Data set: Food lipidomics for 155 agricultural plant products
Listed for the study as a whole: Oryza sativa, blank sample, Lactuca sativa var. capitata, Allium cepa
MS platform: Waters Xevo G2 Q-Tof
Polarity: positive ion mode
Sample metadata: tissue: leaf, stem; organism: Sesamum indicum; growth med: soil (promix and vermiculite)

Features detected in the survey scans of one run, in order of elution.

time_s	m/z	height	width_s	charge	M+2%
103	674.438	2.9e3	3	-	-
104	473.362	5.6e3	7	1	-
104	409.272	3.8e3	5	1	-
104	495.344	3.3e3	4	-	-
104	409.342	2.1e3	2	-	-
104	455.350	3.9e3	7	1	16
105	437.343	1.9e3	5	1	-
105	490.389	4.7e3	6	-	-
106	274.158	4.3e3	4	1	-
107	1009.564	1.8e3	2	-	-
107	672.423	3.5e3	6	1	-
107	784.475	1.9e3	2	1	11
107	325.236	2.3e3	5	1	-
107	1009.802	3.6e3	4	-	-
107	1009.548	3.5e3	4	2	-
108	1013.809	1.9e3	3	-	-
108	1010.300	1.7e3	4	-	-
108	504.323	1.1e4	4	1	6
108	546.364	2.5e3	4	-	-
108	518.339	2.1e3	4	-	-
109	1013.306	2.0e3	3	1	-
109	545.350	2.9e3	5	-	-
109	487.296	5.8e3	4	-	-
110	229.236	1.8e3	4	-	-
110	228.231	9.8e3	4	-	-
114	618.424	2.0e3	4	-	-
114	1006.052	3.8e3	5	1	-
114	1006.303	2.8e3	3	-	-
114	1006.551	1.9e3	3	-	-
114	1009.553	2.3e3	5	1	-
114	1340.399	1.8e3	3	1	-
115	1005.800	4.5e3	4	1	-
115	1005.550	3.6e3	4	-	-
115	1005.303	2.2e3	3	-	-
115	496.338	5.2e3	5	1	-
115	1009.310	3.0e3	3	1	-
116	1009.053	1.9e3	4	-	-
116	558.323	2.0e3	2	1	-
116	558.329	1.8e3	3	1	-
117	601.424	2.2e3	11	1	-
117	676.452	3.1e3	5	1	-
119	393.277	3.4e3	3	-	-
119	496.334	2.0e3	2	-	-
120	274.159	2.8e3	4	-	-
120	375.261	4.9e3	3	1	-
120	702.467	3.5e3	4	-	-
120	261.221	2.6e3	4	1	-
120	353.267	6.8e3	4	1	3
120	274.157	3.0e3	3	1	-
122	619.431	1.2e4	4	1	6
122	618.425	1.0e4	4	-	-
124	674.438	4.1e3	6	-	-
124	812.506	2.5e3	5	-	-
126	584.342	2.3e3	5	-	-
127	700.453	5.8e3	7	-	-
127	798.490	5.3e3	5	1	-
127	539.284	3.6e3	5	1	-
127	649.409	3.3e3	5	1	-
127	285.221	2.4e3	6	1	-
127	576.368	1.7e3	5	1	-
127	534.325	2.7e4	5	1	8
127	353.266	3.0e3	5	1	-
127	203.054	2.7e3	5	-	-
127	548.343	2.6e3	6	-	-
128	517.298	4.2e3	5	1	-
129	701.456	2.5e3	5	-	-
129	771.497	1.9e3	3	-	-
130	352.319	2.6e3	6	-	-
131	566.379	1.4e5	5	1	7
131	383.314	3.1e3	4	-	-
134	560.341	6.4e3	5	1	-
134	472.326	1.9e3	4	1	-
135	500.321	6.9e3	4	-	-
135	704.484	6.5e3	8	1	12
135	570.399	5.5e3	8	1	7
136	571.395	2.0e3	8	-	-
137	203.055	1.5e4	9	-	-
137	503.321	6.5e3	9	1	-
137	355.283	4.1e3	6	-	-
137	263.237	4.1e3	6	-	-
137	812.501	3.8e3	10	1	-
137	245.224	1.7e3	4	-	-
138	315.252	3.2e4	5	1	-
138	800.509	6.7e3	15	-	-
140	353.269	7.6e3	8	-	-
140	772.475	7.6e3	10	-	-
140	1022.660	5.0e3	9	1	-
140	541.279	3.3e3	12	1	-
140	604.367	3.3e3	8	-	-
140	593.277	2.8e3	13	1	-
140	720.480	1.7e3	9	-	-
142	520.346	1.6e5	10	1	6
142	425.288	6.2e4	9	1	-
142	485.310	4.3e4	9	1	-
142	256.263	3.3e4	11	-	-
142	525.302	1.7e4	10	1	6
142	702.468	1.2e4	11	-	-
142	1027.616	1.2e4	8	1	-
142	827.521	5.3e3	7	-	-
142	660.420	3.9e3	9	1	-
